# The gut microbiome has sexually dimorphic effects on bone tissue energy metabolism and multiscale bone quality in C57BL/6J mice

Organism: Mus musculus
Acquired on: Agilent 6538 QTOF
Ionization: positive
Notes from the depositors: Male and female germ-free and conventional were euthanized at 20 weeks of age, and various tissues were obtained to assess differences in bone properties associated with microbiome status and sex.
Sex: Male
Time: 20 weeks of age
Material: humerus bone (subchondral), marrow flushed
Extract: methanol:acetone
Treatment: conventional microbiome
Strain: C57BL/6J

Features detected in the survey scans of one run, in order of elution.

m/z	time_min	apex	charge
135.001	15.06	1.3e3	-
204.884	15.11	1.0e3	-
285.271	15.13	1.9e3	-
130.155	15.13	1.1e3	-
123.007	15.13	8.4e2	-
161.977	15.15	1.4e3	-
142.945	15.15	1.4e3	-
148.110	15.15	1.1e3	-
124.963	15.17	3.6e3	-
126.965	15.17	1.5e3	-
212.140	15.17	1.4e3	-
109.987	15.17	8.4e2	-
267.261	15.17	7.9e2	-
230.889	15.20	1.6e3	-
295.188	15.22	1.5e3	-
324.886	15.22	1.2e3	-
136.996	15.24	2.4e3	-
162.916	15.24	1.6e3	-
132.899	15.24	1.2e3	-
175.915	15.24	8.3e2	-
110.945	15.29	1.4e3	-
102.053	15.29	1.3e3	-
143.995	15.31	1.8e3	-
139.002	15.31	1.3e3	-
134.940	15.31	1.2e3	-
218.915	15.33	1.6e3	-
120.968	15.36	1.8e3	-
195.909	15.36	1.0e3	-
100.956	15.38	4.2e3	-
102.127	15.38	1.5e3	-
425.210	15.38	1.0e3	-
114.951	15.40	1.9e3	-
117.931	15.40	1.1e3	-
414.266	15.40	7.6e2	-
301.134	15.42	1.8e3	-
158.972	15.42	1.6e3	-
276.886	15.42	9.8e2	-
126.124	15.47	2.6e3	-
174.143	15.47	2.5e3	-
220.932	15.47	1.8e3	-
158.959	15.47	1.0e3	-
300.910	15.47	8.8e2	-
108.080	15.49	1.8e3	-
270.912	15.49	1.4e3	-
140.915	15.49	1.3e3	-
158.946	15.49	9.2e2	-
137.106	15.51	2.3e3	-
126.089	15.51	1.2e3	-
250.174	15.51	9.8e2	-
102.123	15.54	1.7e3	-
215.083	15.54	1.1e3	-
200.901	15.56	8.0e2	-
148.110	15.58	1.5e3	-
193.972	15.58	1.2e3	-
134.940	15.58	9.6e2	-
123.962	15.61	2.2e3	-
102.053	15.61	1.4e3	-
265.881	15.61	1.1e3	-
137.102	15.63	2.3e3	-
134.093	15.63	1.5e3	-
226.901	15.63	1.4e3	-
324.886	15.63	9.6e2	-
109.987	15.63	9.1e2	-
198.909	15.67	1.9e3	-
130.155	15.67	1.6e3	-
105.940	15.67	1.4e3	-
160.176	15.67	1.4e3	-
217.097	15.70	3.3e3	-
248.893	15.70	2.0e3	-
126.961	15.70	1.5e3	-
319.219	15.72	1.2e3	-
102.937	15.74	1.3e3	-
120.964	15.76	2.1e3	-
138.101	15.79	5.6e3	-
285.271	15.79	2.1e3	-
133.924	15.79	1.5e3	-
114.088	15.79	1.4e3	-
102.127	15.79	1.2e3	-
176.926	15.79	8.8e2	-
108.077	15.81	2.0e3	-
305.148	15.81	1.5e3	-
162.916	15.81	1.3e3	-
1521.948	15.81	1.0e3	-
217.103	15.83	3.1e3	-
126.997	15.83	1.7e3	-
118.907	15.83	1.3e3	-
123.966	15.86	2.6e3	-
137.106	15.86	2.1e3	-
214.136	15.88	1.4e3	-
161.977	15.88	1.2e3	-
128.948	15.88	1.0e3	-
276.886	15.88	9.8e2	-
300.910	15.92	9.1e2	-
110.941	15.95	2.3e3	-
141.953	15.95	2.3e3	-
114.955	15.95	1.9e3	-
134.940	15.95	1.2e3	-
124.986	15.95	6.8e2	-
217.097	15.97	3.7e3	-
425.210	15.97	1.1e3	-
